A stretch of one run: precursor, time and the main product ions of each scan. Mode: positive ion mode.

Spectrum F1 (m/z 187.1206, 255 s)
{80.870, 4}|{154.058, 16}|{168.010, 13}|{170.963, 15}|{187.121, 100}

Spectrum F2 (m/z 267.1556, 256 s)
{207.122, 16}|{225.141, 14}|{245.919, 18}|{258.989, 13}|{267.154, 100}

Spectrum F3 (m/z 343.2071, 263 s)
{132.079, 15}|{163.032, 11}|{163.077, 20}|{197.111, 8}|{209.110, 17}|{214.046, 17}|{219.107, 11}|{238.078, 31}|{255.084, 18}|{280.900, 23}|{297.064, 11}|{298.108, 16}|{300.983, 17}|{305.133, 24}|{309.129, 11}|{327.179, 20}|{339.222, 13}|{343.205, 100}

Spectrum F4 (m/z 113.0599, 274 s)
{96.066, 6}|{113.061, 100}

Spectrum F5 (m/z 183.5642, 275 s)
{101.995, 29}|{113.966, 39}|{115.979, 46}|{120.009, 16}|{124.988, 75}|{139.077, 24}|{141.957, 38}|{142.960, 24}|{143.004, 61}|{145.027, 42}|{148.962, 19}|{153.015, 15}|{157.144, 33}|{159.967, 42}|{161.012, 54}|{163.026, 66}|{163.052, 32}|{169.018, 53}|{172.055, 86}|{173.066, 49}|{175.026, 34}|{179.023, 100}|{179.942, 27}|{180.980, 18}|{181.039, 34}|{181.063, 73}

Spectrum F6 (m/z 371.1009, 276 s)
{113.062, 19}|{145.017, 19}|{179.018, 16}|{188.228, 10}|{231.054, 10}|{235.125, 28}|{249.068, 18}|{250.856, 23}|{251.907, 21}|{257.073, 17}|{266.858, 21}|{275.081, 28}|{276.075, 10}|{297.816, 23}|{308.338, 21}|{310.131, 37}|{325.169, 14}|{336.904, 10}|{342.896, 25}|{343.111, 11}|{348.863, 10}|{353.019, 17}|{355.237, 15}|{369.126, 38}|{369.262, 21}|{369.311, 12}|{371.098, 100}

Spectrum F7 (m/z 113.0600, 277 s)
{113.060, 100}

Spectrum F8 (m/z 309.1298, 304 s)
{83.086, 12}|{99.044, 11}|{190.093, 14}|{194.917, 10}|{195.006, 8}|{201.865, 6}|{215.889, 10}|{222.909, 13}|{232.203, 12}|{236.107, 15}|{265.238, 8}|{272.891, 6}|{284.060, 11}|{291.894, 12}|{292.898, 16}|{309.129, 100}

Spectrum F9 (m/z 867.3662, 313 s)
{123.043, 22}|{167.066, 18}|{224.947, 22}|{263.159, 14}|{437.183, 12}|{438.193, 12}|{440.182, 16}|{443.212, 16}|{453.168, 100}|{453.314, 14}|{454.165, 27}|{455.168, 22}|{471.111, 16}|{512.137, 15}|{517.242, 22}|{563.355, 12}|{574.823, 25}|{615.235, 12}|{692.655, 16}|{697.427, 16}|{724.931, 12}|{743.770, 16}|{767.639, 15}|{805.425, 12}|{808.378, 16}|{818.915, 12}|{847.443, 12}|{848.452, 21}

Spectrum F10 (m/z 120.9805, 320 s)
{84.961, 100}|{102.970, 26}|{108.507, 20}|{120.980, 27}

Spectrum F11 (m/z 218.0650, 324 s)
{105.034, 100}|{105.114, 5}|{106.037, 31}|{107.031, 5}|{145.130, 10}|{154.076, 6}|{160.990, 28}|{161.156, 9}|{161.994, 13}|{179.004, 18}|{180.996, 9}|{195.050, 23}|{197.014, 25}|{198.013, 11}|{202.024, 9}|{204.054, 36}|{205.132, 8}|{214.986, 8}|{215.023, 30}|{216.021, 7}

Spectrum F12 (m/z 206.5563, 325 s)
{105.034, 100}|{106.036, 52}|{117.005, 10}|{160.989, 39}|{170.968, 14}|{179.003, 15}|{195.048, 19}|{197.011, 25}|{204.053, 16}

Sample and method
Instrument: maXis
Run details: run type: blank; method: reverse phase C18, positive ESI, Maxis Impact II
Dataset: Lululemon clothes study
Keywords: clothes, beauty
Accession: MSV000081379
